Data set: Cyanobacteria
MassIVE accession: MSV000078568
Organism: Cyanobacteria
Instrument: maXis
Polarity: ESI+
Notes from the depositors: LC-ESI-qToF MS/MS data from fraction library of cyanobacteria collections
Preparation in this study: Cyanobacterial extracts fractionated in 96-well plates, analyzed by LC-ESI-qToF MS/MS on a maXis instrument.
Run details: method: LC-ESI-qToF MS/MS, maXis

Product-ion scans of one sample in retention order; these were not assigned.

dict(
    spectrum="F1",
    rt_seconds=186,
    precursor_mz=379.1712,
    peaks=[(379.1736, 1000), (377.2292, 45), (377.1890, 107), (377.1574, 97), (349.1634, 81), (336.0865, 42), (317.1452, 54), (285.1218, 43), (272.1068, 42), (249.1077, 115), (232.1457, 41), (231.0979, 52), (220.1047, 43), (219.1021, 42), (219.0685, 49), (212.0586, 50), (209.0969, 42), (207.1070, 47), (205.0825, 42), (193.0802, 43), (169.0979, 41), (165.1331, 46), (163.0833, 42), (161.0598, 107), (145.1010, 64), (136.9959, 49), (129.0906, 41), (123.0794, 45)]
)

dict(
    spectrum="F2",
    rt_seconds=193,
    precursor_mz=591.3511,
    peaks=[(589.1912, 81), (478.2788, 94), (457.0845, 76), (419.0816, 64), (408.2053, 62), (388.2586, 92), (369.1450, 55), (359.6773, 55), (334.1554, 69), (322.1072, 61), (296.1583, 60), (295.0842, 56), (271.0932, 60), (253.0751, 60), (251.1244, 65), (230.0006, 56), (228.1765, 143), (227.1759, 487), (227.0731, 64), (211.1089, 61), (179.0888, 62), (149.9516, 56), (149.0998, 58), (143.0892, 105), (142.0862, 1000), (114.0903, 457), (101.1170, 56), (100.1129, 61)]
)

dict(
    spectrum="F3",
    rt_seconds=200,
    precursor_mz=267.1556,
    peaks=[(267.1573, 1000), (265.1692, 80), (265.0958, 96), (255.1531, 92), (249.1831, 73), (247.0956, 77), (243.0696, 69), (229.0795, 125), (227.1091, 83), (225.0890, 95), (224.8890, 72), (221.1199, 76), (213.0508, 79), (194.0455, 83), (192.1842, 83), (190.1479, 70), (189.0854, 397), (184.0710, 83), (183.0710, 154), (177.0888, 88), (173.0938, 75), (155.1066, 143), (153.0934, 79), (151.0846, 89), (150.8547, 75), (141.0886, 79), (122.0975, 105), (105.0711, 207)]
)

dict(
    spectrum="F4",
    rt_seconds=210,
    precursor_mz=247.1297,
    peaks=[(247.1296, 1000), (245.0787, 151), (232.1426, 28), (230.1576, 30), (222.1041, 28), (221.0494, 27), (216.1003, 39), (213.0786, 38), (200.0239, 31), (199.1073, 31), (192.0711, 31), (190.9308, 32), (187.0539, 31), (183.0658, 28), (179.7846, 36), (174.0666, 42), (171.0835, 34), (170.0957, 28), (169.0331, 39), (165.9012, 30), (159.9896, 28), (155.0068, 32), (152.9446, 27), (149.9882, 30), (139.0558, 32), (134.0488, 31), (132.0241, 32), (129.0702, 34)]
)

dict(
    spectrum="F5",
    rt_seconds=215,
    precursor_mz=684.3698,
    peaks=[(684.3713, 1000), (682.3446, 49), (681.9896, 40), (650.3892, 44), (626.1744, 41), (605.0646, 41), (551.2701, 41), (534.2032, 41), (530.1766, 41), (505.2983, 44), (422.1876, 47), (415.2237, 39), (405.2686, 41), (391.0895, 45), (387.1967, 81), (359.1803, 64), (354.7082, 41), (351.1786, 54), (347.1806, 56), (322.2821, 41), (319.1313, 43), (316.3287, 41), (239.0801, 41), (234.1573, 42), (228.0427, 56), (226.9530, 41), (186.0914, 41), (133.0872, 47)]
)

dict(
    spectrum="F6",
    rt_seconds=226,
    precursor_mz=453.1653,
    peaks=[(453.1685, 1000), (451.2419, 78), (418.2468, 76), (365.1979, 72), (345.1310, 85), (343.1394, 93), (330.2161, 78), (316.1379, 75), (310.1016, 82), (300.0624, 73), (289.1349, 75), (278.9019, 82), (277.1133, 78), (264.1292, 105), (257.0994, 84), (250.0919, 79), (245.1686, 81), (240.0876, 110), (230.1274, 76), (226.9534, 79), (221.0998, 69), (219.0990, 81), (218.0562, 81), (199.1074, 69), (188.1034, 78), (179.0675, 96), (133.1034, 76), (129.9853, 75)]
)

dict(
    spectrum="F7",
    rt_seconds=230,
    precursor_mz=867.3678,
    peaks=[(773.2933, 44), (637.2249, 42), (456.1753, 50), (455.1715, 54), (454.1711, 225), (453.1680, 1000), (438.2000, 81), (437.4753, 56), (437.1959, 124), (331.2079, 48), (314.9854, 42), (265.1038, 48), (132.1705, 42)]
)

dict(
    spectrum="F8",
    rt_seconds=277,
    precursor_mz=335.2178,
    peaks=[(335.2200, 1000), (333.2058, 363), (333.1342, 44), (315.2576, 66), (315.1905, 52), (305.2146, 47), (304.1307, 43), (295.1118, 51), (295.0571, 57), (289.1487, 43), (275.9815, 43), (258.9442, 49), (258.2753, 60), (253.9341, 45), (225.1102, 46), (223.1764, 43), (214.9143, 50), (195.1202, 47), (194.1289, 43), (193.0877, 43), (191.1621, 54), (179.0916, 44), (175.8569, 50), (161.1019, 50), (145.0859, 49), (107.0805, 49), (105.0676, 43), (95.0877, 60)]
)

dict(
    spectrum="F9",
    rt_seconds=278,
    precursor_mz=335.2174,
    peaks=[(335.2213, 1000), (333.2575, 64), (333.2037, 250), (332.1940, 55), (325.1400, 58), (319.2283, 58), (316.0814, 53), (309.9510, 57), (307.1158, 65), (294.0186, 63), (293.2240, 70), (287.1553, 76), (259.2837, 52), (253.9086, 50), (247.1422, 51), (245.9671, 78), (237.1670, 56), (235.1575, 50), (227.1842, 62), (214.9292, 53), (205.9616, 61), (169.1263, 52), (169.0649, 53), (162.9689, 56), (159.0797, 53), (133.0851, 52), (110.9747, 59), (109.1000, 53)]
)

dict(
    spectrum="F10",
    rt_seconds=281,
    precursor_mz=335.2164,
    peaks=[(335.2204, 1000), (333.2025, 528), (333.1198, 51), (332.2120, 53), (319.2204, 50), (318.9256, 49), (317.2130, 55), (317.1721, 51), (315.1974, 54), (311.1997, 50), (291.2133, 61), (289.1892, 60), (277.9821, 50), (276.9081, 55), (273.1782, 54), (262.1180, 81), (259.2741, 58), (255.1792, 58), (245.1843, 49), (231.8972, 55), (229.1624, 58), (227.1393, 49), (202.0954, 49), (199.0766, 49), (193.1623, 50), (190.0383, 62), (163.0706, 61), (135.0068, 49)]
)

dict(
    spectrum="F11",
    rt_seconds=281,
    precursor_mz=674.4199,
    peaks=[(674.4250, 1000), (649.6188, 110), (639.2161, 67), (598.0703, 93), (565.1328, 74), (551.8551, 78), (538.2919, 73), (538.2319, 89), (495.3228, 84), (473.2974, 82), (455.1626, 73), (443.0629, 73), (421.1542, 80), (414.2931, 74), (400.9558, 76), (376.8519, 93), (365.1790, 95), (363.2192, 76), (362.9386, 78), (354.1766, 89), (323.1334, 67), (313.1901, 78), (253.0626, 74), (245.1096, 76), (220.9283, 74), (217.0494, 71), (144.9349, 117), (139.0043, 101)]
)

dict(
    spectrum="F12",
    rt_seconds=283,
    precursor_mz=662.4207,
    peaks=[(662.4232, 1000), (644.4138, 46), (643.6766, 44), (615.3006, 45), (597.3254, 47), (575.3600, 45), (568.0316, 51), (554.0825, 53), (548.7499, 42), (533.8126, 43), (510.8254, 51), (509.9576, 42), (481.2757, 47), (479.1169, 47), (473.2538, 47), (465.1662, 46), (411.7758, 43), (407.8435, 56), (388.7043, 70), (383.8304, 51), (352.2164, 43), (333.2028, 67), (329.1391, 61), (313.1828, 45), (294.9440, 42), (287.1281, 42), (151.0773, 44), (147.0727, 59)]
)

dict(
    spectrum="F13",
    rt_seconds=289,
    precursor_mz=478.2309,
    peaks=[(478.2342, 1000), (476.3540, 27), (475.3307, 33), (474.7962, 33), (464.1321, 28), (433.1981, 35), (431.8484, 36), (413.1859, 25), (412.9679, 31), (401.2259, 30), (390.8770, 26), (363.2757, 37), (363.1830, 26), (346.1986, 27), (344.8890, 34), (339.9136, 39), (336.2395, 27), (332.1718, 31), (301.1803, 26), (293.1999, 25), (268.1584, 31), (250.0792, 31), (249.1705, 47), (248.1660, 56), (209.1096, 26), (141.0578, 31), (138.0975, 29), (107.0886, 28)]
)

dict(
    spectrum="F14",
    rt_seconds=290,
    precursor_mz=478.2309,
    peaks=[(478.2332, 1000), (476.3504, 30), (475.0350, 14), (461.2939, 14), (455.8556, 16), (449.4363, 15), (448.9218, 13), (443.2512, 15), (439.1209, 14), (417.2298, 15), (389.1592, 13), (322.0287, 14), (255.9613, 14), (251.0843, 15), (250.1763, 24), (227.0641, 20), (226.9502, 16), (222.0863, 14), (221.1737, 13), (220.1892, 13), (205.0714, 16), (191.9498, 13), (166.0833, 17), (156.0592, 17), (135.1247, 14), (135.0808, 13), (133.0712, 17), (128.9504, 13)]
)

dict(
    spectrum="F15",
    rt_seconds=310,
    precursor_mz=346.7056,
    peaks=[(346.7065, 1000), (345.1995, 119), (344.1430, 42), (339.7037, 56), (338.2207, 41), (309.1596, 39), (309.0581, 40), (289.1685, 44), (281.9047, 39), (281.1867, 49), (269.0229, 41), (250.1738, 64), (244.0637, 39), (242.1087, 54), (230.0882, 44), (225.1310, 42), (221.0909, 39), (202.1407, 41), (199.0906, 51), (197.1157, 39), (196.1194, 55), (187.0893, 46), (186.0889, 52), (177.1392, 49), (157.0903, 51), (134.0995, 38), (119.0914, 38), (107.0887, 39)]
)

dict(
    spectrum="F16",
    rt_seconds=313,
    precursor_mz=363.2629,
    peaks=[(363.2635, 1000), (361.2713, 88), (361.2322, 147), (361.1541, 52), (340.7108, 78), (339.7093, 213), (286.3062, 86), (279.1748, 91), (259.0948, 95), (251.1853, 93), (250.2307, 75), (250.1791, 709), (232.0761, 84), (231.1372, 116), (223.2032, 103), (222.1844, 82), (207.0629, 84), (197.1941, 84), (196.1418, 75), (194.0735, 82), (158.9641, 67), (158.0998, 93), (95.0838, 91)]
)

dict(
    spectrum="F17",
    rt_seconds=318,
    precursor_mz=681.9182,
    peaks=[(681.9166, 106), (679.6590, 54), (679.4485, 325), (678.5353, 57), (678.4465, 1000), (678.3728, 48), (677.9478, 47), (677.4431, 87), (569.1711, 48), (552.7954, 52), (526.6181, 56), (439.1589, 44), (409.2237, 44), (397.2265, 44), (395.2258, 52), (379.1931, 47), (363.2648, 126), (355.1951, 54), (354.6899, 113), (334.1557, 58), (316.1877, 48), (289.1724, 43), (281.1869, 56), (250.1960, 43), (249.1676, 47), (233.0382, 77), (200.0185, 43), (135.1179, 49)]
)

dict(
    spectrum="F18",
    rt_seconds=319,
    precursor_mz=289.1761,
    peaks=[(289.1777, 1000), (287.3153, 116), (287.1105, 99), (273.2219, 107), (260.1756, 61), (243.0451, 77), (227.1664, 66), (220.9462, 79), (211.1439, 61), (207.0372, 74), (197.0907, 60), (196.0025, 77), (193.9793, 68), (166.1733, 71), (164.9671, 68), (146.1186, 55), (141.9577, 76), (128.1044, 71), (113.0221, 80)]
)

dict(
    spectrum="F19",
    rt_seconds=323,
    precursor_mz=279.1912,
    peaks=[(279.1933, 1000), (277.1793, 111), (277.1464, 51), (262.0988, 71), (258.0738, 61), (247.2612, 72), (236.0466, 63), (235.2156, 61), (233.1841, 57), (233.0686, 52), (219.1068, 63), (216.0712, 57), (208.0980, 61), (203.1806, 68), (197.0766, 53), (195.9328, 57), (195.0201, 73), (190.1645, 71), (184.0907, 59), (177.1208, 71), (161.1018, 95), (152.9965, 53), (149.1389, 61), (143.9996, 51), (125.1325, 60), (101.0031, 52), (98.9850, 56), (92.0575, 53)]
)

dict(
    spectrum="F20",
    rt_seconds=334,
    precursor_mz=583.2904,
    peaks=[(583.2932, 1000), (581.3528, 172), (581.2947, 63), (580.3652, 60), (580.2454, 60), (579.8187, 85), (579.3731, 65), (566.3071, 56), (524.4192, 56), (523.1893, 59), (497.2594, 60), (492.7662, 60), (443.1973, 55), (419.1821, 58), (399.1806, 73), (379.1429, 67), (364.8751, 58), (353.1625, 73), (353.1176, 62), (352.1795, 59), (334.8438, 59), (334.0685, 73), (293.1697, 58), (267.1007, 91), (265.0845, 56), (211.0513, 55), (204.0156, 60), (187.0650, 74)]
)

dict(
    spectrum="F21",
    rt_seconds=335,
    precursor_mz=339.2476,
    peaks=[(339.2505, 1000), (337.2339, 669), (337.1997, 51), (337.1478, 54), (298.8777, 61), (295.1549, 54), (294.9134, 61), (275.2083, 63), (275.1191, 44), (273.1832, 101), (272.9480, 51), (262.2823, 55), (259.2869, 47), (255.1756, 46), (240.1679, 51), (221.1561, 46), (199.0372, 65), (193.1263, 44), (167.0389, 50), (165.0923, 111), (149.0975, 63), (149.0246, 47), (135.0022, 61), (133.9843, 61), (131.0859, 46), (107.0866, 51), (105.0696, 56), (97.0952, 50)]
)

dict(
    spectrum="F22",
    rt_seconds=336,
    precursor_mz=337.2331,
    peaks=[(337.2345, 1000), (335.2147, 227), (335.1657, 53), (320.2314, 54), (319.8825, 55), (308.2017, 63), (298.9191, 49), (291.2406, 53), (283.2029, 43), (282.9351, 42), (276.9942, 47), (271.2082, 46), (269.1145, 71), (266.9510, 66), (259.1250, 45), (258.2785, 43), (257.1889, 55), (255.0167, 45), (254.1276, 47), (246.8983, 45), (229.1565, 64), (207.1230, 54), (207.0915, 52), (183.1414, 42), (179.1422, 42), (176.1500, 42), (167.0750, 42), (147.0873, 42)]
)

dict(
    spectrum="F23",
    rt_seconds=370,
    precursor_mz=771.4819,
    peaks=[(771.4861, 1000), (768.5323, 112), (767.5367, 54), (761.7419, 60), (673.0231, 61), (579.8805, 61), (517.2513, 65), (499.2327, 68), (488.2257, 63), (484.1795, 65), (484.1138, 78), (443.1633, 80), (428.8760, 63), (371.1554, 73), (325.8724, 63), (287.1586, 77), (281.2034, 61), (255.9391, 75), (237.1240, 75), (226.9563, 66), (219.1038, 97), (197.9744, 80), (134.1041, 73), (113.9082, 75)]
)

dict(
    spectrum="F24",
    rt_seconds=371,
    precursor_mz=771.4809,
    peaks=[(771.4871, 1000), (769.3630, 72), (757.3977, 60), (750.4902, 78), (747.2386, 89), (708.5593, 81), (699.3448, 65), (696.2902, 66), (692.7183, 88), (683.3163, 95), (630.7404, 74), (538.2826, 58), (506.3866, 65), (502.1765, 58), (495.7436, 58), (492.7923, 83), (485.0339, 65), (482.8578, 60), (471.2083, 74), (389.2383, 58), (351.2050, 68), (309.1974, 65), (301.1771, 74), (261.0557, 58), (233.1232, 71), (229.0840, 80), (226.9473, 63), (195.0061, 63)]
)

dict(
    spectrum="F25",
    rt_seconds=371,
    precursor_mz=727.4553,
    peaks=[(727.4607, 1000), (725.4258, 64), (725.3635, 49), (724.3972, 90), (723.5297, 71), (681.7149, 62), (680.0167, 74), (647.8242, 64), (642.1882, 85), (632.2658, 71), (593.2128, 72), (559.7800, 87), (531.2959, 65), (527.9706, 71), (523.2981, 94), (507.7715, 67), (449.0442, 90), (441.2918, 51), (413.1948, 65), (404.0462, 64), (357.1342, 80), (349.0860, 88), (337.9316, 62), (335.1203, 83), (313.1759, 65), (260.1336, 69), (236.1291, 81), (232.1518, 69)]
)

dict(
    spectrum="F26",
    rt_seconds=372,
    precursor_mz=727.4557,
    peaks=[(727.4576, 1000), (724.5062, 34), (723.5321, 68), (707.4366, 34), (686.6918, 35), (684.9666, 38), (624.7415, 36), (616.4962, 38), (571.9377, 40), (519.1813, 33), (462.9370, 35), (461.2086, 37), (456.1363, 41), (453.2462, 36), (447.0179, 39), (415.1917, 43), (385.1770, 32), (375.2116, 32), (353.2183, 36), (327.9272, 40), (320.9083, 33), (307.1751, 39), (301.1510, 36), (279.1479, 32), (274.2186, 34), (229.1142, 39), (165.0922, 41), (158.9742, 31)]
)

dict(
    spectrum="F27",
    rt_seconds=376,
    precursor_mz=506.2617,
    peaks=[(506.2660, 1000), (503.2808, 46), (496.2891, 34), (495.2339, 26), (483.7288, 26), (467.1476, 26), (457.2643, 27), (448.3109, 27), (436.2298, 40), (435.2305, 27), (434.2528, 26), (424.1740, 26), (373.9330, 27), (370.2781, 28), (367.9494, 30), (356.7057, 29), (340.8904, 27), (303.1666, 26), (292.2162, 26), (272.0742, 29), (192.1072, 30), (181.0412, 27), (171.0576, 27), (165.1110, 26), (164.1080, 98), (150.0932, 26), (138.0954, 27), (122.0681, 34)]
)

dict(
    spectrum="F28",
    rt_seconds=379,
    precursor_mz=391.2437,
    peaks=[(391.2466, 1000), (389.2262, 36), (389.1801, 50), (388.2653, 35), (368.2511, 39), (348.9857, 34), (347.8935, 44), (323.2766, 35), (313.1690, 37), (308.1982, 33), (305.1715, 74), (303.2324, 36), (299.9006, 45), (271.0312, 35), (265.1298, 32), (235.2034, 36), (231.0948, 35), (224.0692, 38), (223.0634, 38), (216.0508, 45), (206.0389, 43), (199.9903, 41), (183.0929, 35), (177.1128, 44), (175.0687, 42), (164.0863, 42), (159.0120, 38), (117.0715, 44)]
)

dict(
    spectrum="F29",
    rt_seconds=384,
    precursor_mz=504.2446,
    peaks=[(504.2486, 1000), (502.3665, 226), (501.3027, 226), (495.7081, 167), (486.3553, 154), (485.3436, 235), (478.5423, 158), (457.2889, 205), (421.2317, 175), (381.1877, 239), (359.2043, 218), (347.7115, 286), (342.8520, 167), (291.2336, 222), (288.9207, 214), (287.1451, 158), (271.1556, 171), (270.1536, 184), (259.1089, 192), (243.1183, 291), (236.9953, 205), (233.0016, 252), (199.0906, 171), (190.0849, 252), (185.9396, 162), (185.1155, 218), (171.0669, 376), (105.0635, 188)]
)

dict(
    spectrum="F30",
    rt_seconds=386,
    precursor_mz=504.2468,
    peaks=[(504.2465, 1000), (502.3701, 195), (502.2744, 147), (501.2865, 84), (486.3602, 84), (485.3464, 332), (471.2643, 95), (468.2921, 92), (446.1051, 111), (443.1177, 100), (437.0132, 134), (421.2193, 105), (403.1784, 118), (389.9059, 124), (383.9280, 95), (382.1829, 100), (359.2158, 89), (353.8281, 126), (350.8810, 100), (347.1104, 100), (295.1082, 108), (276.8946, 142), (262.1050, 121), (165.0973, 100), (121.0629, 108)]
)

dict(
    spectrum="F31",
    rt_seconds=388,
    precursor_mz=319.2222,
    peaks=[(319.2239, 1000), (317.2033, 109), (317.1785, 200), (317.1227, 100), (317.0726, 42), (316.2250, 51), (316.1417, 60), (303.2359, 62), (289.2198, 71), (276.2494, 57), (251.1887, 57), (240.1187, 71), (235.2004, 55), (234.2094, 85), (224.1318, 91), (219.1713, 60), (210.8952, 55), (203.1494, 60), (197.0459, 65), (189.1367, 71), (171.1019, 66), (169.0979, 69), (160.1031, 78), (160.0804, 63), (140.9611, 60), (138.0650, 74), (135.0809, 65), (123.0463, 78)]
)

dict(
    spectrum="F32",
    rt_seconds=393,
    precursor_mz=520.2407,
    peaks=[(520.2421, 1000), (518.3775, 41), (517.3623, 28), (517.2736, 31), (517.2377, 27), (510.5106, 27), (499.4993, 26), (498.4970, 54), (482.1406, 29), (480.4770, 31), (477.2541, 35), (470.6725, 26), (459.2869, 27), (453.1680, 34), (453.1188, 28), (436.1938, 29), (418.8127, 29), (411.2469, 26), (348.2384, 33), (342.6786, 29), (327.9198, 27), (301.2114, 34), (295.0841, 27), (291.2029, 33), (259.7227, 28), (225.0890, 29), (182.9850, 31), (141.0555, 27)]
)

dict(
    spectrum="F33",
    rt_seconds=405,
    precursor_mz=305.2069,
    peaks=[(305.2087, 1000), (303.1920, 68), (303.1228, 62), (287.0845, 45), (282.1756, 57), (271.1688, 42), (257.1346, 61), (253.1038, 46), (247.0828, 58), (235.1179, 51), (227.8477, 42), (227.1423, 56), (212.0499, 67), (209.1357, 84), (187.1411, 44), (185.1047, 64), (179.0623, 52), (169.1186, 43), (163.9741, 58), (163.1443, 51), (151.0970, 45), (140.1070, 61), (120.0599, 56)]
)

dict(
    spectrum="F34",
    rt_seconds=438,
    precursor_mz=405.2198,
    peaks=[(403.2526, 63), (361.2079, 66), (360.2215, 136), (359.2177, 614), (339.2428, 64), (338.2402, 210), (337.2357, 1000), (320.2171, 76), (293.0434, 80), (292.2365, 127), (282.6876, 64), (277.1796, 64), (271.0704, 59), (264.1729, 60), (263.8771, 66), (263.2356, 62), (263.1584, 299), (248.1445, 80), (237.1406, 90), (203.0926, 72), (193.1208, 80), (182.0334, 60), (180.1158, 56), (178.1287, 63), (147.1138, 62), (147.0631, 70), (114.9472, 60), (110.0312, 56)]
)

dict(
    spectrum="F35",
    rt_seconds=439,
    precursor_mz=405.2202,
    peaks=[(403.1508, 59), (371.9612, 69), (361.2300, 56), (360.2205, 127), (359.2169, 243), (354.2553, 74), (338.2411, 214), (337.2356, 1000), (320.2385, 130), (319.2284, 68), (292.2570, 62), (281.1535, 66), (263.1612, 279), (260.3231, 56), (259.0851, 62), (251.2391, 68), (249.1550, 56), (239.1481, 66), (237.1487, 72), (223.1317, 89), (220.0978, 72), (219.1157, 59), (211.1149, 57), (205.0173, 62), (194.1328, 83), (193.1203, 60), (123.0397, 71), (105.9589, 65)]
)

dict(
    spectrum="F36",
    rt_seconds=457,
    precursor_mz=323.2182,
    peaks=[(323.2199, 1000), (321.2353, 132), (321.1541, 53), (310.7852, 42), (306.2581, 44), (285.2808, 58), (284.0304, 39), (277.0965, 41), (275.8919, 58), (267.2954, 38), (263.2019, 88), (261.9116, 46), (254.1526, 47), (253.0655, 40), (242.2201, 35), (241.2129, 32), (176.1234, 44), (165.1253, 43), (145.0473, 68), (111.1110, 63), (73.9484, 47)]
)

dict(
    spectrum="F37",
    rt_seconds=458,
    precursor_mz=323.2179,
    peaks=[(323.2208, 1000), (321.2415, 100), (321.1404, 54), (321.0686, 59), (320.9188, 66), (320.3878, 55), (320.3130, 58), (320.2489, 102), (307.2621, 49), (300.0623, 62), (285.3065, 65), (285.2796, 55), (277.2206, 67), (265.9598, 49), (264.2100, 60), (248.1349, 69), (247.2390, 63), (241.2114, 63), (239.8810, 54), (235.2154, 80), (234.8980, 49), (208.9456, 51), (207.9084, 69), (179.0728, 55), (135.9380, 48)]
)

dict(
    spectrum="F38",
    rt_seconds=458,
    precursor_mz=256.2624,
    peaks=[(256.2637, 1000), (254.1908, 36), (254.1654, 38), (234.0508, 58), (233.9016, 43), (226.1922, 44), (208.1811, 48), (207.1658, 44), (195.1390, 45), (189.1611, 46), (183.1412, 36), (175.1133, 40), (172.9603, 41), (163.1518, 35), (144.1404, 50), (132.0904, 55), (112.0212, 46), (101.9372, 52), (97.1042, 43), (95.0876, 43), (91.0500, 49), (82.9092, 37)]
)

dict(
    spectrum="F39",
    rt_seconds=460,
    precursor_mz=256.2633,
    peaks=[(256.2633, 1000), (254.1653, 55), (253.1067, 41), (251.1095, 34), (241.2206, 37), (240.1492, 37), (236.2023, 50), (219.8289, 36), (215.0920, 36), (213.1147, 34), (198.9500, 45), (196.9116, 47), (193.1981, 39), (189.1658, 35), (189.0462, 40), (175.9808, 44), (172.9838, 48), (141.0880, 47), (137.1030, 67), (135.1224, 51), (125.0968, 35), (115.8493, 63), (105.0725, 66), (103.0717, 42), (99.9715, 35), (98.1038, 43)]
)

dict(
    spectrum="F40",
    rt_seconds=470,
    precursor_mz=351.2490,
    peaks=[(351.2525, 991), (349.2823, 98), (349.1828, 1000), (334.2443, 109), (333.2366, 146), (292.8524, 88), (285.1485, 98), (282.9066, 113), (281.9129, 90), (277.1747, 197), (264.1609, 84), (250.1503, 197), (249.1461, 801), (236.1829, 99), (235.1296, 368), (227.9557, 94), (226.9771, 88), (208.1426, 152), (208.1052, 96), (195.1422, 86), (193.1179, 94), (181.0839, 88), (151.0772, 98), (149.0974, 83), (125.0478, 96), (124.0527, 92), (111.0606, 83), (90.0613, 113)]
)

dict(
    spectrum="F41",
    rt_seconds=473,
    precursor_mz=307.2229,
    peaks=[(307.2237, 1000), (305.2437, 46), (305.1985, 45), (305.1568, 371), (305.0753, 42), (295.1869, 38), (289.1735, 39), (285.0983, 31), (272.8887, 53), (259.2418, 38), (249.1765, 35), (245.8922, 44), (239.1542, 38), (237.1394, 38), (221.9411, 33), (209.1904, 37), (203.1720, 40), (199.1608, 33), (179.0676, 39), (177.1763, 50), (177.1578, 40), (154.0840, 42), (149.1315, 36), (128.9459, 33), (115.8922, 53)]
)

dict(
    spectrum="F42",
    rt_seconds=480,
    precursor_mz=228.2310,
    peaks=[(228.2326, 1000), (215.0250, 43), (212.1251, 50), (204.9659, 51), (198.1200, 44), (186.9547, 121), (185.1262, 50), (184.9827, 52), (184.1743, 42), (179.0888, 46), (167.1391, 51), (163.9426, 68), (151.9420, 55), (145.9741, 73), (145.9280, 53), (143.9564, 53), (141.9599, 64), (139.1098, 50), (136.9586, 63), (128.9504, 48), (124.9878, 70), (123.1159, 58), (100.9550, 51), (95.0915, 53)]
)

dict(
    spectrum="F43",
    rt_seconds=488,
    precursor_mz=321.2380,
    peaks=[(321.2408, 1000), (319.2262, 211), (319.1862, 51), (319.1349, 89), (318.6662, 34), (303.8565, 26), (301.2103, 41), (280.7965, 25), (277.2181, 32), (276.9213, 27), (249.1393, 30), (244.8759, 27), (242.1150, 29), (222.1596, 20), (211.0917, 38), (190.9365, 39), (186.2003, 36), (185.1778, 30), (155.0738, 25), (152.0992, 31), (150.9478, 27)]
)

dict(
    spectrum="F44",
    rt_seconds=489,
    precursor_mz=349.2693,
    peaks=[(349.2721, 1000), (347.2589, 46), (347.1277, 41), (332.2193, 31), (324.9427, 25), (292.7607, 25), (274.0276, 31), (261.0939, 24), (252.0979, 29), (242.0748, 30), (241.2147, 30), (239.2343, 27), (221.1117, 34), (220.9342, 33), (210.1126, 28), (160.9225, 31), (152.8660, 24), (109.0314, 28)]
)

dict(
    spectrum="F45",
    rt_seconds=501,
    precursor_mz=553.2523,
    peaks=[(553.2567, 1000), (551.3555, 184), (551.2287, 32), (550.5046, 37), (533.2755, 36), (510.8303, 35), (510.4974, 37), (480.4643, 36), (471.0658, 46), (465.2541, 29), (458.8821, 42), (438.2374, 45), (437.4129, 37), (419.1897, 55), (414.2676, 28), (356.9048, 31), (322.2432, 30), (319.2099, 33), (298.3446, 29), (277.2227, 36), (277.0968, 40), (269.9934, 30), (263.1637, 51), (240.1710, 32), (235.1331, 37), (213.0742, 40), (152.0427, 28), (129.9876, 45)]
)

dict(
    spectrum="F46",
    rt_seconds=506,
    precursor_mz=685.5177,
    peaks=[(685.5222, 1000), (683.6219, 76), (683.4283, 254), (679.1404, 79), (674.6820, 60), (658.9813, 58), (600.2238, 58), (599.2490, 58), (550.8226, 69), (503.3594, 57), (486.8593, 57), (479.8758, 63), (478.8866, 58), (459.2662, 61), (448.3616, 68), (439.8188, 60), (430.9066, 95), (418.8743, 69), (347.2606, 326), (345.2319, 78), (288.9248, 79), (283.9437, 65), (244.1291, 68), (240.1495, 57), (226.9503, 60), (207.0343, 90), (158.9593, 57), (155.0714, 73)]
)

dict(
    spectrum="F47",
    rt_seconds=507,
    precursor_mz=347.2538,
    peaks=[(347.2560, 1000), (345.2788, 11), (345.2408, 22), (345.1483, 19), (345.1031, 10), (345.0707, 11), (344.1692, 13), (329.7320, 18), (328.2014, 12), (326.1423, 10), (326.0991, 15), (307.8769, 13), (301.1255, 11), (285.1826, 15), (193.0850, 9), (191.8811, 10), (168.2163, 10), (159.0848, 12), (140.9612, 13)]
)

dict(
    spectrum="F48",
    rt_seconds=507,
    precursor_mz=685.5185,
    peaks=[(685.5216, 1000), (683.4359, 157), (681.1492, 35), (644.3139, 37), (627.5111, 34), (626.4346, 33), (616.4523, 36), (592.6705, 33), (592.3072, 33), (556.3906, 32), (553.1326, 32), (552.1173, 31), (550.9955, 46), (521.0383, 45), (509.4458, 38), (503.9447, 40), (502.8774, 39), (430.9108, 43), (363.2270, 33), (347.2562, 92), (301.1048, 34), (283.8330, 34), (199.0627, 55), (184.8910, 34), (161.0564, 39), (158.9644, 32), (107.9783, 41)]
)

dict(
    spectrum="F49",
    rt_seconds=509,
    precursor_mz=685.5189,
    peaks=[(685.5213, 1000), (683.4949, 35), (683.4329, 234), (673.3229, 40), (614.3445, 38), (597.3113, 41), (593.7125, 40), (581.3867, 63), (515.7725, 43), (509.4563, 45), (499.7311, 68), (498.8995, 38), (490.8725, 41), (429.2184, 43), (415.1959, 50), (405.0272, 41), (376.2611, 45), (369.2332, 40), (362.9311, 48), (358.1129, 48), (355.2786, 28), (351.7425, 48), (342.8448, 39), (329.2333, 46), (268.8142, 40), (260.8597, 53), (226.9557, 123), (158.9618, 42)]
)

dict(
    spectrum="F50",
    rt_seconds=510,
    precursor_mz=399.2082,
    peaks=[(399.2108, 1000), (397.2896, 30), (397.2372, 68), (397.1706, 28), (371.2205, 28), (361.3325, 39), (350.9066, 28), (344.6711, 32), (342.8961, 30), (333.2646, 40), (311.3049, 28), (274.1065, 30), (145.1002, 33), (132.1019, 29)]
)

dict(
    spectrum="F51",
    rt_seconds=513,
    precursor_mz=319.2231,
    peaks=[(319.2230, 1000), (317.2022, 155), (317.1137, 75), (317.0831, 75), (316.2230, 75), (309.2157, 98), (299.1497, 64), (297.0981, 71), (279.1048, 70), (279.0782, 66), (277.1299, 104), (272.8987, 82), (258.1121, 64), (184.8827, 70), (155.0911, 66), (121.0980, 75), (80.0902, 66)]
)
